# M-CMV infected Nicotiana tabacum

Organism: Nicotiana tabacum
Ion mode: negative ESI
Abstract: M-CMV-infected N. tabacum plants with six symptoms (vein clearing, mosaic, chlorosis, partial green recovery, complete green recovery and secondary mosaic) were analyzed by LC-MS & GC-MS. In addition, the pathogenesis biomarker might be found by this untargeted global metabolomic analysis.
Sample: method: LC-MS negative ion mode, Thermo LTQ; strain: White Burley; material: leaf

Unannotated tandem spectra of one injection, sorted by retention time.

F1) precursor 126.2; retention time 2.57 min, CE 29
124.9/14
126.0/100

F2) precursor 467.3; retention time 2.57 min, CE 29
238.9/1
241.0/71
241.9/5
257.1/4
409.1/100
410.2/18
449.3/4

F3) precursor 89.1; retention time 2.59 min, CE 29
75.9/1
88.7/100

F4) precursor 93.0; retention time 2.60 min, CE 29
59.9/1
73.0/1
92.8/100

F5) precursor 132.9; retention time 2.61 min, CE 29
88.9/1
100.9/1
114.8/3
132.9/100

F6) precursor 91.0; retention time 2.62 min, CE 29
71.0/1
90.7/100

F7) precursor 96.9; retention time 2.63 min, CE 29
52.6/3
96.7/100

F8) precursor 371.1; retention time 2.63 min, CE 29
112.8/1
120.8/2
231.1/4
249.0/100
250.0/8
353.2/4

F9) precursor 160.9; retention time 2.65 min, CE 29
58.8/13
70.8/5
72.9/19
80.7/3
82.8/7
84.9/7
86.8/7
88.8/19
96.9/18
98.7/5
100.8/24
102.8/3
112.8/40
113.8/9
114.8/12
115.7/4
116.8/100
124.9/5
129.0/3
129.8/6
131.0/91
132.8/37
140.8/3
142.0/3
143.0/22
146.9/1
160.9/30

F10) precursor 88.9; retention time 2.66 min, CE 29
87.8/11
88.7/100

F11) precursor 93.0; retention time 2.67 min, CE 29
60.0/1
61.9/1
73.9/1
92.7/100

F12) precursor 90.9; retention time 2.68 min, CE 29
76.9/1
90.6/100

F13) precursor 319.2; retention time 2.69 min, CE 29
122.9/5
137.9/100
138.9/6
140.0/2
182.0/41
183.1/12
184.0/68
185.0/6
246.9/3
257.1/7
275.1/7
276.0/3
301.0/9
302.1/3

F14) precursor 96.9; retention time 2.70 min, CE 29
52.8/3
96.8/100

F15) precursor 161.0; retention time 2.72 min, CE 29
58.7/12
70.8/7
72.8/16
74.9/1
82.8/10
84.9/9
86.9/8
88.9/15
96.9/15
98.9/7
100.8/26
102.3/3
103.0/2
112.7/39
114.0/4
114.8/8
116.7/100
117.9/5
124.8/2
128.9/5
129.7/3
130.9/67
132.8/44
134.0/1
140.9/3
142.3/10
143.0/16
161.1/26

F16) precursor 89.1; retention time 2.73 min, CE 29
61.0/1
70.8/1
88.8/100

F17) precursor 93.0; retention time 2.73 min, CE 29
60.9/1
73.0/1
73.9/1
92.8/100

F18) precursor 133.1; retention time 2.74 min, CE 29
88.9/1
100.9/1
114.9/3
132.9/100

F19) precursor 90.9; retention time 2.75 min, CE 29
89.7/9
90.8/100

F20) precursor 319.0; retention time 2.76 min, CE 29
122.9/2
138.0/100
139.0/2
140.0/1
181.9/31
182.9/3
183.9/83
187.2/1
225.1/1
247.0/1
257.1/5
258.2/2
274.7/8
275.7/3
278.2/2
290.3/1
300.1/3
301.0/11
302.1/4
306.0/3
318.7/1

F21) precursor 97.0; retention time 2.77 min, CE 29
52.8/4
96.7/100

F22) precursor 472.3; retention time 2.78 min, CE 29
225.1/1
228.0/3
326.1/10
454.2/100
455.4/3

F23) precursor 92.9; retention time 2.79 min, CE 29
92.1/9
92.8/100

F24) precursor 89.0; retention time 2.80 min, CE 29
87.8/9
88.8/100

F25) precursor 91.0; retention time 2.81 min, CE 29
90.0/12
90.8/100

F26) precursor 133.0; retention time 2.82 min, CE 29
88.8/2
115.0/4
132.9/100

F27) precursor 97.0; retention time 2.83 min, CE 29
52.7/3
96.8/100

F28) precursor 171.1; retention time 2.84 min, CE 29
123.9/1
124.9/4
126.9/11
128.0/1
152.0/2
153.0/15
154.0/10
170.9/100

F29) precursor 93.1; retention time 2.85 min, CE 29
91.7/2
92.7/100

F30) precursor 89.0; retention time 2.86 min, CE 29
87.8/14
88.8/100
